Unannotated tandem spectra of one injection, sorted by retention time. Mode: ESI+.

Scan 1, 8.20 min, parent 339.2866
145.099[835]
169.098[642]
179.089[671]
184.145[582]
200.138[612]
213.119[612]
219.044[746]
227.024[776]
240.022[612]
247.236[612]
263.121[582]
277.183[746]
282.276[671]
287.149[612]
302.288[627]
320.290[671]
337.233[9999]
339.285[2837]

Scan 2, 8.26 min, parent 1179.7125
217.119[423]
257.077[447]
328.162[2062]
329.169[405]
601.348[9999]
602.352[3772]
603.355[912]
604.398[429]

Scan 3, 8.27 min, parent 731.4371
137.065[335]
182.136[341]
203.190[341]
205.086[363]
255.179[462]
277.183[418]
349.198[1420]
363.272[347]
376.317[1127]
383.271[418]
401.092[391]
405.222[1584]
406.227[1061]
413.188[335]
727.455[550]
728.410[511]
729.441[456]
731.433[9999]

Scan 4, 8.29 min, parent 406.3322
111.042[395]
136.079[604]
144.085[448]
146.060[567]
164.074[403]
168.090[403]
182.075[619]
258.273[448]
281.101[388]
345.136[425]
360.322[1239]
360.364[448]
378.328[575]
386.061[403]
389.327[522]
404.351[597]
404.712[403]
406.330[9999]

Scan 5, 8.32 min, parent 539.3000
76.952[301]
113.023[290]
153.129[285]
179.073[365]
228.144[317]
265.110[317]
266.119[381]
267.156[295]
331.178[279]
387.249[752]
388.260[451]
478.184[301]
536.332[333]
537.279[306]
537.318[553]
537.344[365]
537.413[994]
539.294[9999]

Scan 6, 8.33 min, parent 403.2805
91.052[538]
95.086[610]
136.075[598]
157.077[586]
171.081[586]
171.115[562]
177.118[610]
199.148[610]
297.178[562]
339.273[550]
361.170[598]
361.243[574]
376.222[610]
381.122[550]
383.289[861]
384.358[550]
401.188[741]
403.277[9999]

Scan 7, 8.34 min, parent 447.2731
115.106[459]
134.066[556]
135.113[497]
166.091[605]
264.929[449]
267.156[6723]
268.160[1034]
275.186[478]
316.753[459]
326.166[527]
345.202[3950]
346.211[663]
347.216[615]
393.207[449]
404.280[439]
411.115[468]
445.290[781]
447.271[9999]

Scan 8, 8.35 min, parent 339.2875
98.975[659]
121.099[784]
127.074[560]
133.061[522]
155.103[647]
158.959[547]
205.081[585]
209.083[597]
216.088[510]
225.038[585]
251.182[485]
291.214[709]
293.099[497]
293.181[560]
295.175[547]
336.159[535]
337.241[696]
339.286[9999]

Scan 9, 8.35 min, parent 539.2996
165.131[873]
170.101[641]
173.097[1009]
188.047[737]
188.085[668]
196.112[723]
209.103[682]
241.143[682]
241.171[668]
247.233[682]
267.156[682]
305.164[723]
313.185[696]
313.273[682]
349.204[1050]
369.233[723]
537.415[996]
539.296[9999]

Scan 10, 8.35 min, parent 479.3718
119.090[661]
149.046[702]
156.134[675]
173.078[675]
215.082[648]
231.130[688]
235.163[675]
236.122[675]
253.157[1241]
263.105[715]
307.152[634]
313.185[661]
340.258[661]
343.161[675]
391.248[688]
464.402[702]
477.312[864]
479.369[9999]

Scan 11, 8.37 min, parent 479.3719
141.055[278]
177.108[266]
191.158[319]
225.089[278]
267.095[307]
275.153[266]
290.176[266]
291.103[272]
306.208[307]
337.236[319]
359.146[325]
361.106[390]
415.267[272]
474.298[289]
477.283[384]
477.319[390]
477.358[354]
479.368[9999]

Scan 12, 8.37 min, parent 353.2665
121.097[420]
161.132[336]
183.069[382]
193.163[345]
227.892[522]
247.120[382]
251.072[457]
296.325[355]
313.287[355]
338.348[392]
345.203[634]
349.834[438]
351.152[298]
351.189[504]
351.238[410]
351.286[1082]
353.264[9999]

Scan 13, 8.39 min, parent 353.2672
105.074[169]
128.024[215]
133.063[174]
137.130[188]
183.145[201]
195.110[178]
218.167[169]
238.271[188]
254.086[188]
262.154[183]
263.790[247]
289.170[183]
297.322[252]
303.227[169]
314.175[229]
314.200[242]
351.286[599]
353.265[9999]

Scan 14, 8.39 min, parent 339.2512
93.059[609]
151.043[507]
195.085[495]
259.165[470]
265.272[520]
301.130[444]
303.303[546]
307.149[444]
311.668[558]
324.199[444]
329.138[507]
337.131[406]
337.187[444]
337.249[1193]
339.250[9999]

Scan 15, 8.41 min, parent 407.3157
123.063[377]
128.888[446]
164.063[377]
165.159[403]
237.136[386]
259.236[420]
289.183[429]
296.290[395]
317.287[395]
334.682[454]
344.330[369]
360.332[746]
383.196[497]
389.338[377]
402.057[412]
404.115[403]
405.275[549]
407.315[9999]

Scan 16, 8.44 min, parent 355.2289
159.120[225]
173.011[212]
199.117[234]
205.059[199]
247.123[238]
257.908[199]
266.087[212]
280.148[199]
282.147[195]
283.264[199]
313.301[264]
314.179[230]
335.291[282]
336.298[199]
337.203[212]
339.352[238]
353.266[4213]
355.227[9999]

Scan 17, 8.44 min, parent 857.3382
123.041[1202]
187.063[1161]
207.099[1100]
217.084[1161]
218.114[1039]
307.121[1018]
312.200[1059]
348.068[1059]
369.203[1018]
375.301[1181]
395.183[1080]
449.258[1059]
450.309[1018]
457.177[1181]
486.359[1100]
577.265[1262]
854.582[1181]
857.336[9999]

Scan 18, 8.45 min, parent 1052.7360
140.956[1991]
180.141[1991]
263.134[2108]
267.147[2031]
273.184[4608]
357.149[2187]
398.287[2108]
522.603[2226]
526.382[2148]
672.436[2226]
722.478[3007]
1047.720[2734]
1048.496[2070]
1048.697[3475]
1049.558[2343]
1049.710[6561]
1050.719[2734]
1052.729[9999]

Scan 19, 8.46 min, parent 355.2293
109.096[493]
112.970[484]
163.111[429]
171.139[356]
195.107[539]
243.060[502]
251.193[447]
277.177[630]
298.171[374]
300.226[384]
302.157[420]
335.292[456]
336.783[411]
338.235[539]
340.328[429]
341.254[365]
353.264[4455]
355.227[9999]

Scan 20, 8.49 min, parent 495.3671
131.001[625]
156.037[759]
169.046[823]
177.123[580]
178.130[752]
179.099[491]
183.059[427]
188.032[453]
207.096[1237]
336.276[1442]
336.783[1097]
339.217[829]
365.229[1651]
366.226[695]
393.260[1365]
477.347[1193]
478.357[491]
495.362[9999]

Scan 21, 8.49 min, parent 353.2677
98.102[474]
105.029[575]
105.072[383]
123.120[645]
128.047[383]
168.100[625]
178.126[484]
207.099[453]
212.205[474]
255.156[453]
270.164[514]
279.125[464]
281.221[393]
292.694[554]
305.230[433]
332.305[494]
336.282[464]
353.265[9999]

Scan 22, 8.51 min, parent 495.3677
156.037[1093]
169.047[756]
177.127[981]
207.096[2258]
281.176[796]
296.191[539]
309.204[571]
324.231[732]
336.224[860]
336.275[1431]
336.775[812]
353.222[643]
365.228[4768]
366.233[1012]
393.258[1527]
447.358[611]
477.357[1053]
495.364[9999]

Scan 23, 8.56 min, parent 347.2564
100.113[662]
106.072[578]
133.079[602]
177.107[590]
210.065[505]
220.103[698]
232.145[782]
239.151[614]
242.068[518]
253.157[686]
265.179[614]
270.079[518]
293.208[830]
301.179[529]
331.294[614]
345.142[1119]
345.194[529]
347.254[9999]

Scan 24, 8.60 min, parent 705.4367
145.095[317]
273.188[324]
275.127[293]
299.126[383]
300.128[289]
315.123[344]
341.208[336]
353.263[313]
370.203[434]
387.232[360]
477.217[414]
617.346[1071]
618.342[809]
687.412[317]
701.449[313]
702.426[297]
703.416[618]
705.433[9999]

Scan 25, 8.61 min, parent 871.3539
159.085[507]
179.100[516]
185.087[525]
217.087[498]
235.098[605]
241.113[454]
241.187[480]
301.055[489]
314.278[525]
367.225[463]
383.115[463]
385.201[463]
459.368[507]
509.176[721]
538.580[463]
857.478[525]
867.494[578]
871.352[9999]

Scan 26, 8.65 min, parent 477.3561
138.102[492]
163.119[401]
187.117[401]
193.119[474]
205.013[410]
219.988[474]
237.090[428]
247.202[474]
267.134[419]
303.199[437]
313.946[419]
377.142[492]
435.245[410]
439.286[455]
475.242[474]
475.295[1257]
475.331[984]
477.354[9999]

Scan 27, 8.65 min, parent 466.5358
87.954[461]
193.078[431]
214.250[611]
218.114[451]
226.245[421]
229.270[561]
240.266[862]
279.116[471]
327.159[421]
337.203[471]
357.029[431]
386.241[531]
427.272[421]
451.370[481]
459.918[431]
463.282[792]
464.771[491]
466.533[9999]

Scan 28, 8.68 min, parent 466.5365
133.084[366]
149.039[401]
151.072[366]
156.054[357]
181.103[491]
306.173[357]
311.131[401]
314.154[500]
321.146[357]
396.030[357]
413.309[401]
427.198[357]
430.338[384]
433.329[392]
449.241[366]
452.337[366]
463.773[482]
466.534[9999]

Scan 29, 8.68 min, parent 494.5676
117.072[824]
142.071[970]
179.103[824]
184.067[952]
197.120[952]
207.097[824]
243.283[861]
270.319[1172]
277.184[879]
296.057[879]
398.180[970]
449.329[952]
457.420[897]
472.937[1044]
491.343[952]
491.382[1117]
492.370[1263]
494.564[9999]

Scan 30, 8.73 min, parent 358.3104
105.068[1943]
122.093[1490]
131.962[830]
157.098[944]
177.164[887]
191.139[944]
288.224[792]
299.135[906]
301.203[811]
303.124[925]
307.743[1000]
319.078[830]
339.287[811]
342.204[1000]
343.195[1000]
343.335[811]
356.286[1961]
358.309[9999]

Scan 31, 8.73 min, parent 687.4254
119.082[845]
143.084[954]
165.118[939]
188.034[954]
261.110[861]
275.087[845]
341.258[1127]
373.190[892]
383.474[908]
385.192[939]
387.216[1064]
589.334[954]
652.922[845]
683.433[876]
684.427[1142]
685.380[1064]
685.439[1017]
687.422[9999]

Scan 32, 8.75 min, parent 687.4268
244.095[565]
273.176[592]
274.153[565]
299.126[646]
313.186[817]
327.264[889]
339.190[1301]
341.211[925]
371.217[700]
385.197[592]
386.205[682]
387.226[646]
399.215[682]
477.227[682]
683.431[655]
684.447[951]
685.413[1274]
687.424[9999]

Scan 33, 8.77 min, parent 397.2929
105.070[945]
121.097[660]
151.109[448]
161.137[481]
163.071[440]
165.013[399]
167.013[399]
173.126[432]
310.156[432]
313.168[627]
315.164[717]
329.178[399]
331.176[562]
372.200[416]
373.241[440]
381.309[627]
395.280[448]
397.292[9999]

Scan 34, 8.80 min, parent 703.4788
139.109[205]
185.848[112]
269.113[121]
335.217[1465]
336.222[199]
337.225[110]
339.193[115]
355.280[110]
371.214[298]
391.244[1069]
392.243[367]
425.195[110]
591.391[121]
685.457[156]
701.391[134]
701.485[590]
701.551[185]
703.476[9999]

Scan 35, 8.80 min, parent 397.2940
109.100[583]
133.066[501]
157.028[430]
173.100[440]
185.005[491]
204.136[522]
215.085[440]
216.170[573]
259.098[522]
260.102[491]
263.141[604]
277.194[430]
307.903[471]
313.160[716]
331.184[501]
394.213[573]
395.304[604]
397.290[9999]

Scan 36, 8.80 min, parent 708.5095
205.096[1099]
292.194[1392]
311.153[1062]
315.115[1612]
335.215[2253]
336.222[1447]
337.200[1356]
340.196[1081]
391.248[1832]
425.188[1520]
587.384[1172]
672.441[1099]
704.477[8044]
704.713[1081]
705.430[5769]
705.477[5551]
706.440[3224]
708.506[9999]

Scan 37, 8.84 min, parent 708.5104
131.083[683]
143.082[734]
167.072[683]
313.192[683]
335.218[1924]
336.219[848]
339.248[1190]
358.214[696]
371.215[937]
391.239[1063]
393.266[1152]
409.264[797]
617.333[1000]
704.475[9999]
705.485[5201]
706.094[797]
706.469[3381]
708.505[7060]

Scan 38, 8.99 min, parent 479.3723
113.016[173]
115.080[159]
183.059[140]
197.114[156]
203.117[140]
251.022[140]
273.185[148]
291.211[140]
309.233[216]
310.244[372]
339.241[162]
351.252[606]
354.270[173]
371.424[148]
382.678[146]
463.374[173]
477.355[380]
479.370[9999]

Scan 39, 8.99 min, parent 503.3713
91.058[1155]
112.993[1155]
143.090[1113]
173.071[1261]
177.055[1177]
187.104[1155]
197.058[1008]
223.060[1092]
257.030[1092]
263.085[1177]
339.154[1177]
357.236[1071]
367.299[1177]
435.358[1030]
459.252[1030]
501.320[1092]
501.353[1827]
503.366[9999]

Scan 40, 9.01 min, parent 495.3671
211.088[722]
264.201[523]
265.211[548]
281.170[511]
295.191[430]
323.217[629]
324.225[579]
325.232[529]
353.227[1058]
354.237[498]
365.226[1457]
379.258[442]
477.347[1171]
493.305[903]
493.347[797]
493.387[542]
493.548[423]
495.365[9999]

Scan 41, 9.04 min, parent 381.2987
109.103[605]
129.123[451]
147.079[461]
173.133[431]
175.148[492]
205.058[503]
216.187[523]
226.266[461]
245.081[543]
279.225[492]
286.219[543]
291.055[451]
341.176[533]
356.382[523]
373.725[554]
379.207[503]
379.304[492]
381.295[9999]

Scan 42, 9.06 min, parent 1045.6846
215.142[664]
296.239[689]
320.209[677]
341.166[927]
583.762[689]
628.383[689]
691.249[789]
717.480[652]
722.077[689]
733.336[677]
735.458[777]
823.929[702]
913.581[714]
1027.666[652]
1041.597[1140]
1042.662[1304]
1043.662[1730]
1045.683[9999]

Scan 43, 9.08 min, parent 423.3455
95.086[637]
114.068[649]
119.086[527]
166.091[527]
225.970[564]
275.140[564]
297.103[551]
305.244[527]
315.154[588]
329.698[539]
360.357[576]
370.240[539]
372.076[588]
416.826[539]
420.278[796]
421.228[551]
421.292[649]
423.343[9999]

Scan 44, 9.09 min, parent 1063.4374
149.036[701]
189.057[769]
231.094[1099]
235.093[742]
265.182[687]
269.154[756]
281.141[838]
290.139[810]
337.039[742]
443.233[714]
469.173[714]
511.191[728]
520.303[783]
525.275[948]
527.272[769]
845.603[701]
1061.667[1456]
1063.427[9999]

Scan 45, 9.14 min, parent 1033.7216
153.092[634]
199.103[622]
345.167[646]
369.100[586]
373.226[586]
426.241[658]
531.376[634]
559.345[1053]
595.350[849]
700.472[586]
703.476[718]
721.501[718]
722.484[610]
1017.981[682]
1029.692[801]
1030.685[1172]
1031.708[1124]
1033.718[9999]

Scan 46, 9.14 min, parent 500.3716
112.073[1700]
161.130[1600]
163.152[1633]
164.084[1899]
171.040[1700]
237.164[2199]
289.184[1600]
293.192[1933]
301.214[1533]
313.126[1666]
330.147[1666]
344.719[1999]
385.272[1600]
433.193[1666]
477.755[1733]
485.376[2900]
498.337[2199]
500.369[9999]

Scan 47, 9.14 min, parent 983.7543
500.369[1770]
501.373[602]
502.354[1903]
503.368[9999]
504.373[2306]
505.377[590]
981.571[582]

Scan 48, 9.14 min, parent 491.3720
163.071[1976]
182.994[1897]
187.140[1858]
189.130[1817]
205.079[1699]
217.107[4387]
254.163[1778]
256.182[1937]
293.147[1858]
349.678[1817]
413.383[2331]
427.281[2727]
439.412[1739]
462.256[1817]
489.310[1937]
489.343[2015]
489.382[2015]
491.369[9999]

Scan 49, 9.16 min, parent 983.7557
500.367[1019]
501.364[448]
502.353[571]
503.370[9999]
504.373[2712]
505.318[438]
505.371[1103]
981.629[463]

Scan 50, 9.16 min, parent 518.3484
153.090[4853]
185.114[4853]
187.221[4660]
189.121[4660]
233.126[5146]
236.098[5434]
263.177[5244]
276.073[5048]
279.172[5727]
291.194[4563]
314.236[5244]
350.243[4660]
383.013[4660]
385.124[5048]
503.369[4853]
515.346[6118]
516.333[4660]
518.343[9999]

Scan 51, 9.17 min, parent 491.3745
138.057[3332]
147.109[3874]
153.090[3784]
169.057[3423]
187.148[3964]
269.156[4323]
270.313[5317]
271.150[3693]
321.175[3874]
321.285[3964]
331.120[3693]
365.228[4414]
392.198[3603]
393.314[4055]
425.136[3423]
449.292[3603]
477.347[4143]
489.356[9999]

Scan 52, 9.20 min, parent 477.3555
106.078[736]
109.082[633]
127.076[825]
157.103[854]
163.073[677]
186.090[677]
196.101[619]
196.121[721]
214.039[766]
225.184[633]
305.209[648]
312.330[619]
313.185[648]
450.728[721]
474.386[1340]
475.273[795]
475.328[1782]
477.356[9999]

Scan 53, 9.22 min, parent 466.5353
110.103[295]
111.080[273]
170.977[295]
177.121[279]
201.187[290]
215.255[284]
229.102[306]
242.278[418]
280.971[273]
390.298[318]
424.147[290]
427.503[279]
446.375[524]
463.314[451]
463.372[1938]
463.772[474]
464.381[1343]
466.533[9999]

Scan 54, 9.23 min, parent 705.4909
125.096[976]
184.145[939]
243.998[958]
244.110[958]
261.182[1013]
263.173[1068]
269.144[1031]
296.130[976]
335.219[1528]
339.246[939]
383.247[939]
391.249[976]
447.258[1050]
701.507[1400]
702.495[1970]
703.417[1437]
703.470[2927]
705.490[9999]

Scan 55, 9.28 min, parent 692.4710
113.063[1245]
147.082[1344]
179.071[969]
187.107[1067]
209.089[969]
211.146[1106]
291.229[1047]
313.157[988]
385.230[2154]
393.251[1008]
483.733[1067]
505.287[1127]
516.407[969]
565.406[1008]
600.486[969]
689.440[1877]
690.442[1720]
692.469[9999]

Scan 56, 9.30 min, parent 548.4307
221.172[1186]
222.183[767]
224.179[552]
235.095[746]
262.177[9999]
263.183[1063]
276.192[1022]
276.222[552]
277.193[818]
290.203[746]
292.249[572]
374.303[1789]
375.303[1053]
376.317[552]
425.209[613]
546.337[705]
546.374[665]
548.434[726]

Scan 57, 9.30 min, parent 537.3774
113.059[861]
155.034[777]
186.109[760]
211.058[1115]
215.098[777]
218.194[760]
232.128[861]
242.146[861]
255.943[895]
276.201[1081]
309.166[1199]
395.050[845]
407.244[2043]
426.258[845]
435.265[997]
533.420[794]
535.394[1149]
537.378[9999]

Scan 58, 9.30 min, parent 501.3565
129.065[778]
143.086[880]
149.093[745]
151.112[947]
163.112[812]
185.892[778]
221.114[745]
257.190[795]
316.194[1015]
333.189[829]
363.201[812]
375.360[778]
392.234[981]
437.329[981]
443.934[846]
481.439[795]
499.346[880]
501.356[9999]

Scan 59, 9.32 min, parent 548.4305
122.122[422]
178.120[495]
221.178[541]
222.186[455]
262.176[9999]
263.180[1781]
276.193[640]
374.302[1589]
375.303[1385]
376.313[633]
481.264[561]
503.423[402]
546.383[442]

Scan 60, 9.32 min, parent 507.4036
139.112[271]
155.064[289]
224.128[254]
225.980[254]
229.069[271]
262.183[260]
273.140[283]
284.285[260]
323.752[271]
325.097[341]
334.305[306]
388.318[277]
411.294[306]
460.307[265]
462.967[260]
505.356[450]
505.387[289]
507.401[9999]

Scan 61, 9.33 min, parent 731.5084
134.115[343]
155.084[306]
193.122[362]
225.116[417]
267.037[312]
273.186[312]
313.147[312]
346.162[325]
349.230[772]
351.276[343]
405.263[404]
625.384[325]
651.224[319]
727.465[754]
728.463[839]
729.440[496]
729.500[925]
731.504[9999]

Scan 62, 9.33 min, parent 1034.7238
262.179[1183]
349.191[532]
353.229[606]
487.211[547]
525.369[517]
548.433[577]
700.439[1035]
703.483[1323]
704.481[1123]
717.458[503]
718.452[769]
721.488[643]
1029.692[1612]
1030.689[9999]
1031.691[7945]
1032.567[503]
1032.700[2454]
1034.721[7310]

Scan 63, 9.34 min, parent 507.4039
183.061[91]
333.303[121]
335.280[98]
349.186[91]
357.352[87]
388.322[113]
400.160[88]
459.337[82]
462.756[84]
474.770[81]
483.794[82]
501.358[166]
502.367[102]
503.360[130]
504.328[113]
504.830[118]
505.345[192]
507.402[9999]

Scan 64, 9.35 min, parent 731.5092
146.036[549]
170.065[732]
173.071[560]
205.050[699]
324.202[570]
330.223[560]
341.173[570]
405.260[678]
524.827[657]
545.307[603]
570.390[549]
677.389[570]
727.461[710]
728.461[1367]
728.998[549]
729.433[2099]
729.488[710]
731.507[9999]

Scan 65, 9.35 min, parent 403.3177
117.064[687]
160.075[790]
165.807[842]
193.083[756]
223.152[687]
246.086[859]
249.136[756]
265.954[842]
315.083[876]
320.394[876]
325.204[790]
359.878[928]
365.282[687]
365.312[704]
370.244[756]
387.251[687]
401.283[1134]
403.315[9999]

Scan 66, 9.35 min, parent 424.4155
142.121[882]
153.164[863]
197.086[1177]
212.199[1098]
267.249[941]
271.143[1039]
284.253[823]
308.326[882]
309.330[902]
311.156[961]
377.339[863]
385.246[1216]
405.369[823]
408.377[2254]
421.301[863]
422.213[922]
422.401[1020]
424.412[9999]

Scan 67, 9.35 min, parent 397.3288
139.144[534]
227.196[470]
266.162[427]
280.296[523]
281.291[395]
282.299[833]
311.286[427]
312.200[374]
319.152[587]
319.198[438]
321.168[417]
324.217[577]
353.166[417]
383.204[395]
394.313[598]
395.219[438]
395.318[384]
397.327[9999]

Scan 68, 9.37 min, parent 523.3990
113.019[234]
156.039[333]
169.047[1083]
211.093[290]
253.134[299]
270.315[366]
281.169[248]
309.200[454]
352.254[1178]
353.258[412]
367.248[251]
381.257[406]
384.247[333]
393.260[1987]
394.268[541]
505.383[558]
506.388[428]
523.397[9999]

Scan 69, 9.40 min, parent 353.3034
148.122[633]
161.059[603]
165.051[649]
247.173[556]
249.186[711]
251.237[696]
277.287[696]
279.239[696]
288.271[587]
310.311[556]
313.291[680]
322.321[633]
331.301[680]
335.298[711]
337.350[572]
351.190[572]
351.270[1097]
353.299[9999]

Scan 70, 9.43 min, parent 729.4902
145.097[1395]
152.035[1066]
155.205[988]
173.097[1008]
262.179[1008]
275.074[1124]
300.961[930]
339.161[950]
375.279[1124]
378.202[1085]
399.142[1105]
419.256[1047]
421.180[1027]
467.275[1085]
686.505[988]
727.459[4787]
727.531[1105]
729.490[9999]

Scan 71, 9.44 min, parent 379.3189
131.003[541]
149.022[481]
158.117[469]
160.986[529]
182.101[493]
195.110[529]
211.151[518]
220.975[445]
227.084[554]
251.211[662]
286.018[746]
311.261[481]
349.703[518]
377.215[590]
377.294[1492]
379.316[9999]

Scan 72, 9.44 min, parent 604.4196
173.134[207]
190.127[236]
200.166[211]
219.100[207]
250.013[207]
260.124[211]
285.156[232]
313.262[241]
349.175[207]
350.191[207]
361.291[220]
409.257[245]
432.285[300]
516.363[211]
601.407[667]
602.349[329]
602.412[384]
604.416[9999]

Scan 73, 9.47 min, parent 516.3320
97.103[870]
109.067[769]
139.109[820]
157.098[786]
166.066[803]
169.194[803]
219.046[1087]
243.144[820]
272.167[769]
274.069[2491]
289.201[786]
302.244[769]
308.896[752]
345.066[803]
498.313[1037]
513.407[920]
514.348[1221]
516.329[9999]

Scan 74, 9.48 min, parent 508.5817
139.114[861]
147.087[989]
151.097[806]
166.047[2124]
229.096[879]
231.103[1044]
235.139[806]
256.297[879]
284.327[952]
305.147[1025]
355.273[824]
389.298[934]
421.213[1080]
437.328[934]
493.398[897]
506.341[1117]
506.394[1593]
508.581[9999]

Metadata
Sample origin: Cyanobacteria
Mass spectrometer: maXis
Preparation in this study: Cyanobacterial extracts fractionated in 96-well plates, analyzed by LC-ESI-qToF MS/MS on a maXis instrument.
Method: LC-ESI-qToF MS/MS, maXis
Study: Cyanobacteria
